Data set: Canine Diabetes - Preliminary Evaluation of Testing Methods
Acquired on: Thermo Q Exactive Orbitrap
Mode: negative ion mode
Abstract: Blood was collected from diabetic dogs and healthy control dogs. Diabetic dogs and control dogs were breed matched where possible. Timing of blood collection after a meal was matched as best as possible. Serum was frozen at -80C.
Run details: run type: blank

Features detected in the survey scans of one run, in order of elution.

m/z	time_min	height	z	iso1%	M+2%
82.0294	16.50	4.1e4	-	-	-
164.0465	16.50	4.0e4	-	-	-
160.0627	16.50	4.0e4	-	-	-
80.0249	16.50	3.3e4	-	-	-
161.0829	16.50	3.2e4	-	-	-
207.9345	16.50	3.2e4	-	-	-
213.0894	16.50	3.1e4	-	-	-
101.9410	16.50	2.8e4	-	-	-
108.0566	16.50	2.6e4	-	-	-
225.0894	16.50	2.5e4	-	-	-
204.0889	16.50	2.5e4	-	-	-
96.0564	16.50	2.4e4	-	-	-
275.0110	16.50	2.3e4	-	-	-
116.7953	16.50	1.1e5	-	-	-
920.5622	16.50	3.3e4	-	-	-
845.5648	16.51	2.7e4	-	-	-
117.0633	16.52	5.4e4	-	-	-
197.8078	16.52	3.0e4	-	-	-
842.5389	16.52	2.5e4	-	-	-
117.0556	16.52	2.3e4	-	-	-
221.8003	16.52	2.5e4	-	-	-
922.4908	16.53	7.7e4	-	-	-
923.4936	16.54	6.1e4	-	-	-
293.1767	16.54	3.5e4	-	-	-
100.9048	16.54	2.6e4	-	-	-
842.5384	16.55	2.7e4	-	-	-
144.0316	16.55	2.9e4	-	-	-
223.7982	16.55	3.9e4	-	-	-
90.0093	16.56	6.5e4	-	-	-
82.0294	16.56	3.3e4	-	-	-
316.9475	16.56	2.4e4	-	-	-
196.9718	16.56	2.5e4	-	-	-
198.0783	16.56	2.4e4	-	-	-
117.0601	16.56	1.4e5	1	13	7
116.7949	16.56	9.6e4	-	-	-
104.0252	16.56	6.2e4	-	-	-
138.0672	16.56	4.7e4	-	-	-
186.0784	16.56	4.2e4	-	-	-
879.5940	16.56	3.8e4	-	-	-
97.0406	16.56	3.5e4	-	-	-
184.0628	16.56	3.1e4	-	-	-
257.9191	16.56	2.3e4	-	-	-
180.9234	16.57	2.8e4	-	-	-
121.9048	16.57	2.4e4	-	-	-
116.7981	16.57	1.1e5	-	-	-
919.5504	16.58	2.8e4	-	-	-
766.5389	16.58	1.0e5	-	-	-
918.5476	16.59	4.6e4	-	-	-
767.5426	16.61	4.2e4	-	-	-
290.8537	16.61	2.4e4	-	-	-
147.0674	16.61	5.5e4	-	-	-
186.0785	16.61	5.4e4	-	-	-
184.0628	16.61	4.0e4	-	-	-
155.0362	16.61	3.1e4	-	-	-
197.8078	16.62	6.2e4	-	-	-
195.8110	16.62	4.7e4	-	-	-
199.8051	16.62	3.6e4	-	-	-
164.8390	16.62	3.2e4	-	-	-
102.9377	16.62	4.9e4	-	-	-
354.8284	16.62	3.1e4	-	-	-
116.9618	16.63	1.5e5	-	-	-
257.8571	16.63	2.9e4	-	-	-
320.8907	16.63	2.8e4	-	-	-
117.0602	16.64	1.1e5	-	-	-
113.0172	16.64	2.4e4	-	-	-
90.0094	16.64	4.2e4	-	-	-
134.0723	16.64	2.7e4	-	-	-
269.1313	16.64	2.4e4	-	-	-
144.0316	16.64	3.0e4	-	-	-
174.9263	16.64	2.9e4	-	-	-
180.8996	16.64	2.4e4	-	-	-
872.4798	16.65	2.9e4	-	-	-
93.0204	16.65	2.5e4	-	-	-
116.7952	16.66	9.4e4	-	-	-
116.8947	16.66	1.5e5	-	-	-
108.9356	16.66	3.3e4	-	-	-
112.9985	16.67	1.1e5	-	-	-
241.0567	16.67	2.8e4	-	-	-
180.8996	16.67	2.5e4	-	-	-
221.8492	16.68	2.9e4	-	-	-
297.0470	16.68	2.9e4	-	-	-
116.9617	16.69	1.6e5	-	-	-
655.1590	16.69	1.4e5	1	68	47
240.0600	16.69	4.7e4	-	-	-
223.0280	16.69	3.7e4	-	-	-
211.0462	16.69	3.3e4	-	-	-
329.2335	16.69	2.7e4	-	-	-
91.0216	16.69	5.4e4	-	-	-
775.5336	16.69	3.6e4	-	-	-
842.5352	16.69	2.7e4	-	-	-
262.9112	16.70	6.6e4	-	-	-
166.0404	16.70	2.9e4	-	-	-
265.1476	16.70	2.5e4	-	-	-
101.9410	16.71	3.2e4	-	-	-
904.5295	16.71	4.2e4	-	-	-
148.0517	16.72	3.5e4	-	-	-
117.0620	16.73	5.5e4	-	-	-
903.5246	16.73	7.8e4	-	-	-
112.9534	16.74	2.9e4	-	-	-
316.7796	16.74	2.7e4	-	-	-
